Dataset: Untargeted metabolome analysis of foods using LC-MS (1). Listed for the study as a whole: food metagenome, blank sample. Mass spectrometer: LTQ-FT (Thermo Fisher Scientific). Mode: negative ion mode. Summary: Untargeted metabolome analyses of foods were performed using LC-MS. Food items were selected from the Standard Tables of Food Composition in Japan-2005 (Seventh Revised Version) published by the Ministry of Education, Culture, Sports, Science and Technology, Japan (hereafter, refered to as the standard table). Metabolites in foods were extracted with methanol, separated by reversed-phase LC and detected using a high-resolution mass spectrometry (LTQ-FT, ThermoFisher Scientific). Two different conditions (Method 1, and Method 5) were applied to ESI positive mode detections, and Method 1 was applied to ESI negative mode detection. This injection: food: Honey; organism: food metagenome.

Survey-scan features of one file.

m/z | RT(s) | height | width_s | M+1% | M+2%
920.713 | 1254 | 8.5e3 | 24 | - | -
460.364 | 1254 | 8.2e3 | 26 | - | -
339.090 | 1254 | 6.0e3 | 35 | - | -
483.120 | 1257 | 1.3e4 | 18 | - | -
161.044 | 1261 | 1.5e4 | 38 | - | -
711.235 | 1261 | 8.2e3 | 66 | - | -
690.554 | 1263 | 1.6e4 | 20 | - | -
613.827 | 1263 | 1.6e4 | 15 | - | -
552.446 | 1263 | 1.1e4 | 20 | - | -
424.959 | 1263 | 1.1e4 | 24 | - | -
789.196 | 1263 | 9.2e3 | 28 | - | -
369.094 | 1265 | 7.2e3 | 31 | - | -
367.085 | 1270 | 1.2e4 | 29 | - | -
357.101 | 1270 | 8.7e3 | 55 | - | -
619.163 | 1270 | 6.9e3 | 26 | - | -
269.086 | 1270 | 6.2e3 | 22 | - | -
789.169 | 1272 | 1.6e4 | 18 | - | -
690.499 | 1274 | 2.6e4 | 17 | - | -
552.404 | 1274 | 1.6e4 | 16 | - | -
1380.946 | 1274 | 1.4e4 | 27 | - | -
424.929 | 1274 | 1.2e4 | 13 | - | -
502.188 | 1274 | 1.1e4 | 27 | - | -
1104.774 | 1274 | 9.4e3 | 15 | - | -
253.055 | 1274 | 8.1e3 | 62 | - | -
1110.087 | 1274 | 6.4e3 | 31 | - | -
226.064 | 1276 | 2.9e4 | 13 | - | -
789.137 | 1276 | 2.0e4 | 27 | - | -
457.115 | 1276 | 1.8e4 | 28 | - | -
394.577 | 1276 | 1.3e4 | 9 | - | -
460.336 | 1276 | 8.9e3 | 29 | - | -
295.065 | 1276 | 6.3e3 | 22 | - | -
368.269 | 1276 | 6.3e3 | 22 | - | -
225.058 | 1281 | 2.6e4 | 71 | - | -
255.070 | 1281 | 1.8e4 | 18 | - | -
342.109 | 1281 | 7.7e3 | 47 | - | -
424.931 | 1285 | 1.2e4 | 25 | - | -
267.070 | 1285 | 9.5e3 | 104 | - | -
394.580 | 1287 | 1.2e4 | 18 | - | -
324.099 | 1287 | 1.1e4 | 135 | - | -
460.341 | 1287 | 9.7e3 | 35 | - | -
